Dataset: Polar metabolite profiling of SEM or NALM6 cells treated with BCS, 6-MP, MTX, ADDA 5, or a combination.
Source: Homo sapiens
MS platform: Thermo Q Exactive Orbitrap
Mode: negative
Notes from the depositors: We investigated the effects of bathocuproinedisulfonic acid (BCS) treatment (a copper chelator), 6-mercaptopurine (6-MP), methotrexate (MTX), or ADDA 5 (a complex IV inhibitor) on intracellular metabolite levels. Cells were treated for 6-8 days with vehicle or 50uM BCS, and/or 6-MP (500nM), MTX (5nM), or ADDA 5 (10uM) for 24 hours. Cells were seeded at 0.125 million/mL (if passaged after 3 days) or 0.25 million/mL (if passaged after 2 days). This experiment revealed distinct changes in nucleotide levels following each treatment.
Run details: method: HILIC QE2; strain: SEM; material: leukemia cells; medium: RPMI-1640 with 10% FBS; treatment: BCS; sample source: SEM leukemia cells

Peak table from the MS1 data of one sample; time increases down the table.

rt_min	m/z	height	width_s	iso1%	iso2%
6.73	625.951	4.4e5	3	34	-
6.73	106.997	4.3e5	10	-	-
6.73	303.974	4.0e5	3	-	-
6.73	384.975	3.8e5	3	-	-
6.73	416.947	3.5e5	3	-	-
6.73	594.979	3.2e5	3	-	-
6.73	593.978	3.0e5	17	-	-
6.73	83.025	2.9e5	7	-	-
6.73	410.960	2.8e5	3	-	-
6.73	168.013	2.7e5	16	-	-
6.73	172.026	2.4e5	6	-	-
6.73	413.084	2.4e5	3	-	-
6.73	117.021	2.1e5	7	-	-
6.73	231.990	2.0e5	7	-	-
6.73	199.171	2.0e5	7	-	-
6.73	115.005	2.0e5	9	-	-
6.73	372.958	2.0e5	5	-	-
6.73	233.015	2.0e5	3	-	-
6.73	427.054	1.9e5	4	-	-
6.73	148.034	1.9e5	7	-	-
6.73	248.002	1.8e5	3	-	-
6.73	101.061	1.8e5	4	-	-
6.73	410.046	1.8e5	3	-	-
6.73	161.010	1.8e5	9	-	-
6.73	244.007	1.7e5	3	-	-
6.73	114.021	1.7e5	7	-	-
6.73	242.982	1.7e5	9	-	-
6.73	286.919	1.7e5	17	-	-
6.73	349.014	1.7e5	3	-	-
6.80	269.039	2.4e6	13	-	-
6.80	351.012	1.9e6	13	-	-
6.80	555.021	1.9e6	13	-	-
6.80	367.007	1.2e6	13	19	-
6.80	245.039	9.7e5	13	-	-
6.80	255.233	9.5e5	6	23	-
6.80	380.986	8.4e5	7	-	-
6.80	379.978	5.6e5	7	-	-
6.80	390.037	5.3e5	13	-	-
6.80	416.947	5.0e5	17	-	-
6.80	261.010	3.7e5	13	-	-
6.80	337.013	3.5e5	13	-	-
6.80	274.000	3.4e5	10	-	-
6.80	436.046	3.4e5	7	-	-
6.80	228.994	2.6e5	6	-	-
6.80	230.009	2.3e5	7	-	-
6.80	594.979	2.2e5	10	-	-
6.80	365.036	2.1e5	6	-	-
6.80	348.997	1.8e5	6	-	-
6.80	401.058	1.7e5	6	-	-
6.82	586.993	7.2e5	12	-	-
6.82	537.009	6.1e5	17	29	-
6.85	276.987	2.3e6	10	-	-
6.85	308.981	2.1e6	12	-	-
6.85	391.033	1.8e6	13	-	-
6.85	260.993	1.7e6	13	10	-
6.85	245.971	8.8e5	5	-	-
6.85	409.043	8.3e5	12	-	-
6.85	426.937	7.6e5	13	18	-
6.85	277.943	6.8e5	5	-	-
6.85	330.046	3.0e5	5	-	-
6.85	308.990	3.0e5	12	-	-
6.85	278.983	2.4e5	7	-	-
6.85	408.059	2.3e5	14	-	-
6.85	398.968	2.1e5	10	-	-
6.85	408.047	2.1e5	12	-	-
6.85	365.975	2.0e5	5	-	-
6.85	261.966	1.9e5	6	-	-
6.92	790.941	1.9e6	6	-	-
6.92	792.938	5.4e5	6	27	-
6.92	83.025	4.4e5	15	-	-
6.92	553.004	3.3e5	19	-	-
6.92	139.007	2.9e5	6	-	-
6.92	122.992	2.6e5	19	-	-
6.92	139.999	2.0e5	6	-	-
6.95	726.995	2.7e6	6	38	17
6.95	152.990	1.7e6	18	-	-
6.95	89.024	1.1e6	15	-	-
6.95	212.076	7.5e5	19	11	-
6.95	780.951	5.3e5	10	35	-
6.95	812.922	4.5e5	10	40	-
6.95	556.024	3.9e5	13	-	-
6.95	157.124	3.8e5	27	-	-
6.95	213.982	3.0e5	19	-	-
6.95	123.010	2.7e5	10	-	-
6.95	130.089	2.5e5	28	-	-
6.95	122.026	2.2e5	27	-	-
6.95	108.005	2.2e5	7	-	-
6.95	94.981	1.9e5	15	-	-
6.95	353.007	1.9e5	14	22	-
6.95	748.979	1.8e5	7	-	-
6.95	275.029	1.8e5	11	-	-
6.95	276.072	1.7e5	13	-	-
6.95	242.177	1.7e5	12	-	-
6.95	127.005	1.7e5	10	-	-
6.97	147.031	2.6e6	15	5	-
6.97	233.031	1.1e6	15	9	-
6.97	85.029	6.6e5	15	-	-
6.97	336.020	5.7e5	18	14	10
6.97	112.989	4.9e5	15	-	-
6.97	106.997	1.9e5	12	-	-
